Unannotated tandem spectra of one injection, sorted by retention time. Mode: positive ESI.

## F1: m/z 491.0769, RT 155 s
(200.0475,100.00); (232.0203,88.77); (168.0760,72.31); (154.0590,56.54); (124.0861,49.10); (233.0266,39.97); (181.0700,21.37); (199.0408,19.32); (135.0653,16.54); (97.0627,11.60); (123.0775,10.90); (201.0506,10.47); (234.0175,10.15); (198.0282,9.48); (128.0269,9.10); (231.0145,7.68); (155.0629,5.40); (190.9954,4.75); (110.0708,4.59); (136.0701,4.59); (96.0538,4.51); (159.0204,4.35); (127.0302,3.89); (235.0235,3.78); (169.0783,3.76); (153.0330,3.46); (122.0688,3.41); (125.0867,3.41); (202.0477,3.17)

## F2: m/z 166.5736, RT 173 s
(163.0656,100.00); (136.0542,77.15); (148.0550,75.10); (155.0599,57.37); (135.0471,48.46); (128.0475,38.38); (109.0441,28.69); (116.0480,27.78); (161.0264,26.81); (161.0488,20.18); (133.0303,19.29); (132.0242,17.91); (154.0661,13.35); (160.0443,12.56); (164.0681,11.97); (134.0585,11.47); (156.0603,10.88); (84.9578,10.28); (137.0558,9.30); (146.0567,8.70); (149.0571,8.61); (162.0354,7.71)

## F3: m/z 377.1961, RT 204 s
(374.6892,100.00); (377.1957,84.67); (334.1160,74.71); (374.1861,66.26); (207.0537,46.36); (316.1098,38.70); (352.6752,37.55); (251.0856,35.25); (217.0448,31.81); (375.1961,31.42)

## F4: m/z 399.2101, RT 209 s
(399.2081,100.00); (396.7016,51.17); (207.0569,23.61); (374.6897,23.61); (393.2099,22.02); (361.1845,21.63); (349.1804,21.03); (133.9690,18.25); (396.2036,17.26); (233.0772,15.08)

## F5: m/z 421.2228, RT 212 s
(421.2228,100.00); (418.7140,65.23); (418.2156,54.25); (419.2166,22.00); (396.7020,17.90); (405.2100,15.97); (361.1861,15.10); (396.1995,13.12); (349.1824,12.67); (299.1387,11.40); (89.0579,11.30); (251.0800,10.44); (277.0943,9.78); (180.1008,9.63); (207.0551,9.17); (393.2111,8.92); (305.1597,7.81); (419.7184,7.65); (217.1046,7.45); (374.1887,7.15); (317.1565,6.38); (163.0269,5.68); (321.1195,5.27); (261.1321,5.17); (406.2148,5.07); (263.0847,4.66); (307.1139,4.36); (101.0594,4.16); (189.0760,4.10); (321.1553,4.10); (289.0982,3.85)

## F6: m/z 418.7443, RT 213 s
(405.2144,100.00); (396.7009,86.94); (133.0843,66.65); (189.0395,63.02); (393.2078,60.95); (180.1024,57.27); (396.2003,53.14); (261.1304,52.60); (349.1834,50.50); (251.0788,47.40); (305.1580,45.29); (374.6829,44.26); (189.0776,42.19); (365.1501,41.65)

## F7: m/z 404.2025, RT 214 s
(404.2028,100.00); (401.6963,37.79); (401.1912,28.66); (379.1944,17.41); (147.0476,17.20); (347.1654,16.56)

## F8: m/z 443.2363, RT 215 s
(443.2360,100.00); (440.2278,57.57); (440.7287,42.92); (441.2314,10.45); (393.2091,10.17); (349.1835,9.92); (437.2361,8.28); (251.0787,7.67); (305.1554,7.40); (405.2083,7.32); (361.1847,5.00); (233.0702,4.50); (418.7184,4.45); (441.7275,4.40); (89.0619,4.28); (277.0968,4.13); (418.2130,4.00); (261.1325,3.98); (317.1542,3.75); (406.2141,3.55); (419.2199,3.48); (207.0486,3.33); (331.1721,2.55); (333.1197,2.53); (321.1143,2.42); (133.0829,2.37); (438.2375,2.33); (225.0662,2.22); (289.1001,2.22); (330.1549,2.15); (259.0857,2.13); (394.2122,2.02); (439.1804,2.00)

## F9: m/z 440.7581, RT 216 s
(405.2078,100.00); (418.2105,91.05); (437.2388,90.64); (133.0837,83.90); (393.2024,81.69); (349.1797,76.34); (418.7173,72.32); (396.1919,59.36); (89.0597,54.01); (438.2351,47.32); (233.0657,44.63); (361.1812,44.63); (317.1621,43.75); (305.1519,43.29); (181.0387,42.41); (318.1602,41.51); (144.0769,39.28); (251.0775,37.94); (217.1066,36.16)

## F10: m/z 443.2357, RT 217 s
(443.2363,100.00); (440.2295,32.52); (440.7278,23.30); (437.2366,19.26); (349.1765,10.93); (207.0505,10.39); (251.0795,10.13); (405.2039,9.77); (441.2329,7.44); (393.2133,7.26); (418.2072,7.08); (305.1576,6.99)

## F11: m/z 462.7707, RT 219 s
(437.2339,100.00); (393.2079,75.09); (133.0858,70.87); (349.1854,50.91); (440.7329,48.42); (177.1100,41.99); (305.1584,41.65); (440.2252,40.23); (261.1290,38.81); (449.2354,38.08); (321.1277,37.74); (361.1898,36.66); (405.2113,33.45); (207.0567,31.68); (308.1546,28.48); (418.2197,27.05)

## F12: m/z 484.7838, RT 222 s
(133.0852,100.00); (393.2097,89.55); (177.1114,88.32); (405.2098,81.58); (233.0678,72.37); (481.2653,61.96); (462.7432,60.10); (305.1575,55.81); (437.2423,53.37); (349.1832,52.75); (449.2402,52.75); (462.2464,47.22)

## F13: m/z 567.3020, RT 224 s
(567.2989,100.00); (564.2903,40.77); (564.7928,24.65); (565.2939,14.51); (133.0848,11.94); (565.7958,8.51); (89.0587,6.59); (437.2345,3.92); (177.1084,3.24); (542.7750,3.07); (155.0718,2.72); (261.1309,2.53); (305.1534,2.44); (393.2112,2.42); (349.1809,2.32); (99.0426,2.13); (542.2686,2.13); (287.1433,2.04); (438.2336,2.02); (111.0428,1.90); (87.0423,1.78)

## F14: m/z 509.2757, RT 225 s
(509.2748,100.00); (506.2641,28.05); (506.7696,16.22); (507.2672,9.53); (393.2085,8.23); (481.2613,8.05); (484.2589,5.96); (305.1590,5.43); (133.0832,4.99); (349.1843,4.87); (437.2340,4.22); (89.0598,4.10); (493.2570,3.27); (277.0907,3.04); (449.2310,2.80); (379.0343,2.68); (361.0254,2.63); (484.7486,2.63); (405.2132,2.54); (177.1140,2.30); (271.1182,2.24)

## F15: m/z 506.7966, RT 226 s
(133.0854,100.00); (89.0611,77.21); (481.2679,45.48); (484.2640,45.48); (393.2099,41.79)

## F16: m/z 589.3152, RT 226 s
(589.3123,100.00); (586.3035,32.40); (586.8052,20.74); (587.3058,14.75); (133.0846,7.37); (89.0599,4.12); (437.2352,4.00); (393.2059,3.89); (587.8076,3.80); (349.1822,2.93); (177.1140,2.91); (481.2624,2.81); (564.2874,2.71); (261.1278,2.42); (305.1568,2.04); (243.1242,1.77); (558.0196,1.72); (111.0432,1.68); (87.0430,1.58); (564.7878,1.41); (277.0936,1.35); (306.1564,1.25); (525.2970,1.16); (567.2866,1.16); (217.0999,1.15); (173.0764,1.13)

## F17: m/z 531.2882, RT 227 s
(531.2894,100.00); (528.2803,26.00); (528.7815,18.81); (529.2814,7.06); (393.2160,4.68); (133.0850,4.31); (481.2551,4.03); (449.2331,3.59); (525.2887,3.59); (493.2609,3.46); (437.2398,3.15); (405.2053,3.07); (349.1817,3.03); (261.1301,2.22); (529.7803,2.22); (89.0585,2.11); (450.2440,1.70); (506.2614,1.68); (305.1546,1.59); (482.2671,1.59); (394.2108,1.57); (317.1638,1.22)

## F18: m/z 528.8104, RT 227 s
(133.0841,100.00); (506.2658,58.48); (481.2583,54.07); (437.2329,45.23); (493.2585,43.53); (89.0603,41.50); (525.2835,41.50); (177.1118,35.71); (393.2033,31.64); (438.2348,30.96); (449.2344,30.96); (431.2186,30.62); (349.1834,28.90); (492.2513,27.54); (506.7674,27.54); (482.2550,26.87)

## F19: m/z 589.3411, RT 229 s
(133.0831,100.00); (586.3058,83.09); (586.8050,48.60); (89.0587,46.98); (553.3026,40.00); (587.3029,34.47); (177.1126,23.25); (553.8087,18.37); (349.1795,17.39); (287.1466,17.24); (195.1199,16.91); (113.0584,16.10); (155.0674,15.61); (175.0965,15.61); (558.0179,13.49); (235.1062,12.52); (569.2656,12.52)

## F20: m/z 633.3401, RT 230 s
(633.3381,100.00); (630.3308,34.18); (630.8317,17.65); (631.3350,14.28); (133.0853,5.84); (393.2107,4.75); (437.2386,3.97); (89.0594,3.41); (177.1132,2.96); (305.1552,2.82); (261.1284,2.45); (349.1811,1.96); (608.3168,1.90); (481.2606,1.83); (525.2870,1.79); (609.3149,1.47); (155.0671,1.17); (459.2232,1.17); (199.0968,1.08); (438.2426,1.03)

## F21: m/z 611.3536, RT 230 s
(608.3132,100.00); (133.0846,74.05); (608.8153,45.16); (609.3287,37.03); (89.0599,33.32); (155.0679,26.73); (177.1084,25.83); (111.0433,14.87); (609.8270,13.98); (137.0572,13.76); (437.2337,12.19); (251.0839,11.18); (287.1451,11.07); (131.0722,10.85); (393.2108,10.74); (419.2239,10.29); (199.0948,9.28); (243.1262,9.17); (349.1829,9.06); (288.1479,8.73); (99.0437,8.50)

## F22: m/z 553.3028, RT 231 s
(553.3040,100.00); (133.0851,19.84); (550.2925,17.98); (550.7913,13.50); (551.2920,9.23); (393.2162,7.44); (89.0606,7.03); (481.2607,5.30)

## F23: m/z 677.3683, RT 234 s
(677.3654,100.00); (674.3564,25.83); (674.8550,20.85); (675.3593,10.88); (675.8626,5.11); (437.2355,4.96); (133.0861,4.92); (481.2625,3.83); (89.0599,3.60); (393.2142,2.99); (525.2888,2.48); (261.1327,2.07); (177.1103,1.92); (394.2133,1.80); (305.1604,1.43); (609.3151,1.31); (438.2375,1.29); (349.1855,1.25); (569.3179,1.20); (217.1035,1.07); (134.0863,0.93); (306.1638,0.88); (262.1315,0.83)

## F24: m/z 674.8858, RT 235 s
(133.0841,100.00); (89.0594,71.32); (437.2348,41.63); (525.2856,35.13); (305.1550,25.84); (349.1751,23.37); (393.2072,22.28); (261.1302,21.97); (177.1078,19.03); (481.2669,16.40); (199.0966,15.01); (283.1744,13.30); (95.0506,13.15); (188.1013,12.84); (653.3467,12.22)

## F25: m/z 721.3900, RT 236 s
(721.3892,100.00); (718.3804,29.42); (718.8818,23.01); (719.3818,14.38); (133.0823,13.57); (393.2082,7.85); (481.2650,7.10); (89.0579,6.96); (437.2383,5.11); (719.8864,4.50); (622.0376,4.45); (525.2926,4.19); (287.1461,4.06); (349.1879,4.01); (177.1114,3.84); (699.3879,3.57); (569.3068,3.39)

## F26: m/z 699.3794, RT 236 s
(699.3781,100.00); (696.3680,27.29); (696.8676,16.80); (697.3717,9.62); (133.0850,7.09); (89.0604,5.62); (177.1089,4.27); (437.2407,3.88); (481.2615,3.45); (697.8719,3.07); (349.1842,2.85); (305.1574,2.76); (482.2645,2.25); (393.2058,2.23); (287.1491,2.17); (137.0591,1.93); (261.1346,1.86); (525.2875,1.85); (613.3369,1.74); (438.2422,1.48); (199.0935,1.37); (155.0708,1.36); (120.0800,1.12); (217.1055,1.07); (591.2977,1.04); (569.3082,1.03); (674.3665,1.03)

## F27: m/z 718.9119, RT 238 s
(133.0844,100.00); (481.2640,50.91); (89.0589,40.54); (433.1726,33.21); (569.3116,31.16); (177.1095,28.71); (305.1577,25.86); (261.1301,25.25); (525.2940,24.23); (415.2582,23.01); (239.1476,22.40); (349.1861,21.99); (437.2342,21.38); (393.2097,17.72); (613.3398,17.11)

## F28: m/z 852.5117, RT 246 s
(852.5092,100.00); (850.4891,0.74)

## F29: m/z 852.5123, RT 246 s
(852.5093,100.00); (850.4983,1.21); (177.1128,0.58)

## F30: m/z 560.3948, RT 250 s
(560.3954,100.00); (558.3793,10.50)

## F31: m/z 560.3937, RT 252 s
(560.3949,100.00); (558.3885,6.33)

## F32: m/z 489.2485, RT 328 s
(313.2163,100.00); (314.2199,23.54); (162.1106,17.65); (217.1192,16.11); (489.2491,10.25); (323.2007,9.30); (193.1220,8.97); (325.2170,8.11); (163.1166,7.91); (257.1525,7.03); (231.1353,6.27); (271.1703,4.60); (233.1542,4.35); (471.2390,4.35); (324.2039,3.47); (315.2161,3.38); (245.1534,3.31); (201.0899,3.18); (218.1234,3.03)

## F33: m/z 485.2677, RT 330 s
(162.1107,100.00); (313.2151,20.69); (426.1939,15.62); (324.1585,7.21); (163.1154,6.18); (217.1202,5.53); (103.0400,4.14); (231.1370,4.09)

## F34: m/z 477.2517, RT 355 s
(449.2571,100.00); (431.2483,42.92); (450.2563,18.96); (432.2473,17.33); (413.2357,14.89); (467.2607,11.69); (468.2689,8.75); (451.2648,3.73); (415.2411,3.61); (475.2934,3.15)

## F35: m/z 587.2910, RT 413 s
(299.1385,100.00); (180.0999,38.23); (464.2189,27.54); (300.1409,25.83); (297.1228,12.06); (301.1534,10.83); (303.1683,10.35); (465.2193,8.69); (124.0755,4.48); (302.1555,3.43); (181.1028,3.19)

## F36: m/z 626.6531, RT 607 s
(623.0331,100.00); (624.0347,77.00); (541.0098,11.67); (559.0172,9.00); (625.0326,7.18); (542.0122,6.94); (190.9022,6.60); (622.0322,6.52); (478.9937,5.61); (394.9727,5.56); (539.9999,4.71); (477.9908,4.15); (476.9951,3.54); (287.9528,3.03)

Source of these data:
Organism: Homo sapiens
Instrument: impact
Clinical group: Crohn's disease
Treatment: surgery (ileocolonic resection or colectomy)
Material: feces
Project: SEED Grants - IBD Fecal
